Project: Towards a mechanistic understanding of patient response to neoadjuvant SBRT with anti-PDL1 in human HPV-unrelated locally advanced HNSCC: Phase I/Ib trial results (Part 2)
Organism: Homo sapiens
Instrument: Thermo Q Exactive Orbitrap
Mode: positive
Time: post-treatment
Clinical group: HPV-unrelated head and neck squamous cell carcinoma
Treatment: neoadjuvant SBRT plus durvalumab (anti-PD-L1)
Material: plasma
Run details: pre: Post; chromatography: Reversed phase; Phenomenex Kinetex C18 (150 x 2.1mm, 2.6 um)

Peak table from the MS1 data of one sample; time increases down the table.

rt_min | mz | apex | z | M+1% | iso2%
1.31 | 70.029 | 5.8e4 | - | - | -
1.31 | 152.939 | 4.9e4 | - | - | -
1.31 | 350.084 | 4.9e4 | - | - | -
1.31 | 142.967 | 2.9e4 | - | - | -
1.31 | 146.961 | 1.8e4 | - | - | -
1.31 | 344.014 | 1.7e4 | - | - | -
1.32 | 112.519 | 5.1e4 | - | - | -
1.32 | 145.954 | 3.8e4 | - | - | -
1.32 | 118.050 | 3.1e4 | - | - | -
1.32 | 101.012 | 2.4e4 | - | - | -
1.32 | 91.054 | 1.9e4 | - | - | -
1.33 | 75.063 | 1.9e4 | - | - | -
1.33 | 119.081 | 5.7e4 | - | - | -
1.34 | 88.039 | 8.1e4 | - | - | -
1.35 | 122.547 | 9.1e4 | - | - | -
1.35 | 117.970 | 6.3e4 | - | - | -
1.35 | 88.023 | 3.9e4 | - | - | -
1.35 | 157.122 | 2.4e4 | - | - | -
1.35 | 185.154 | 2.3e4 | - | - | -
1.35 | 201.972 | 2.1e4 | - | - | -
1.35 | 162.998 | 3.7e5 | - | - | -
1.35 | 200.972 | 2.4e5 | - | - | -
1.35 | 162.967 | 2.1e5 | - | - | -
1.35 | 116.966 | 5.1e4 | - | - | -
1.35 | 117.066 | 4.5e4 | - | - | -
1.35 | 171.959 | 3.4e4 | - | - | -
1.35 | 127.075 | 3.3e4 | - | - | -
1.35 | 110.060 | 2.2e4 | - | - | -
1.35 | 81.045 | 1.8e4 | - | - | -
1.36 | 138.986 | 1.9e5 | - | - | -
1.36 | 134.972 | 1.4e5 | - | - | -
1.36 | 159.969 | 1.3e5 | - | - | -
1.36 | 176.972 | 9.9e4 | - | - | -
1.36 | 148.977 | 7.9e4 | - | - | -
1.36 | 99.055 | 6.0e4 | - | - | -
1.36 | 534.941 | 5.1e4 | - | - | -
1.36 | 149.940 | 4.1e4 | - | - | -
1.36 | 384.965 | 3.8e4 | - | - | -
1.36 | 163.965 | 3.7e4 | - | - | -
1.36 | 83.536 | 2.6e4 | - | - | -
1.36 | 577.927 | 2.2e4 | - | - | -
1.37 | 140.982 | 1.3e5 | - | - | -
1.37 | 189.959 | 7.0e4 | - | - | -
1.37 | 408.041 | 6.6e4 | - | - | -
1.37 | 188.998 | 2.9e4 | - | - | -
1.37 | 181.122 | 2.1e4 | - | - | -
1.37 | 224.988 | 1.9e4 | - | - | -
1.37 | 165.091 | 1.7e4 | - | - | -
1.37 | 88.503 | 3.8e4 | - | - | -
1.38 | 533.937 | 3.9e5 | - | - | -
1.38 | 141.959 | 3.7e5 | - | - | -
1.38 | 171.993 | 3.6e5 | - | - | -
1.38 | 190.993 | 3.1e5 | - | - | -
1.38 | 186.956 | 2.2e5 | - | - | -
1.38 | 167.977 | 1.5e5 | - | - | -
1.38 | 131.974 | 1.3e5 | - | - | -
1.38 | 141.979 | 1.3e5 | - | - | -
1.38 | 130.966 | 1.2e5 | - | - | -
1.38 | 112.520 | 5.6e4 | - | - | -
1.38 | 161.003 | 4.6e4 | - | - | -
1.38 | 162.002 | 4.3e4 | - | - | -
1.38 | 163.998 | 3.2e4 | - | - | -
1.38 | 98.955 | 3.1e4 | - | - | -
1.38 | 153.002 | 2.9e4 | - | - | -
1.38 | 169.997 | 2.8e4 | - | - | -
1.38 | 100.957 | 2.6e4 | - | - | -
1.38 | 246.042 | 2.6e4 | - | - | -
1.38 | 192.990 | 2.4e4 | - | - | -
1.38 | 325.220 | 2.3e4 | - | - | -
1.38 | 204.967 | 2.2e4 | - | - | -
1.38 | 114.971 | 2.0e4 | - | - | -
1.39 | 99.531 | 1.4e5 | - | - | -
1.39 | 510.862 | 1.1e5 | - | - | -
1.39 | 109.515 | 6.3e4 | - | - | -
1.39 | 179.093 | 3.8e4 | - | - | -
1.39 | 164.995 | 3.0e4 | - | - | -
1.39 | 259.068 | 2.8e4 | - | - | -
1.39 | 125.038 | 1.8e4 | - | - | -
1.39 | 362.983 | 8.6e4 | - | - | -
1.39 | 237.087 | 8.1e4 | - | - | -
1.39 | 99.014 | 4.6e4 | - | - | -
1.39 | 118.967 | 4.0e4 | - | - | -
1.39 | 212.003 | 2.4e4 | - | - | -
1.39 | 99.092 | 2.3e4 | - | - | -
1.39 | 313.998 | 2.1e4 | - | - | -
1.39 | 205.097 | 2.0e4 | - | - | -
1.39 | 217.959 | 1.8e4 | - | - | -
1.40 | 182.948 | 4.5e4 | - | - | -
1.40 | 182.022 | 2.4e4 | - | - | -
1.40 | 381.013 | 1.7e4 | - | - | -
1.41 | 139.123 | 2.2e4 | - | - | -
1.41 | 121.971 | 2.2e4 | - | - | -
1.42 | 123.080 | 2.3e4 | - | - | -
1.42 | 180.950 | 5.2e4 | - | - | -
1.42 | 167.963 | 3.6e4 | - | - | -
1.42 | 169.960 | 2.6e4 | - | - | -
1.42 | 135.117 | 2.1e4 | - | - | -
1.43 | 190.979 | 2.5e5 | - | - | -
1.43 | 149.953 | 1.1e5 | - | - | -
1.43 | 194.975 | 1.0e5 | - | - | -
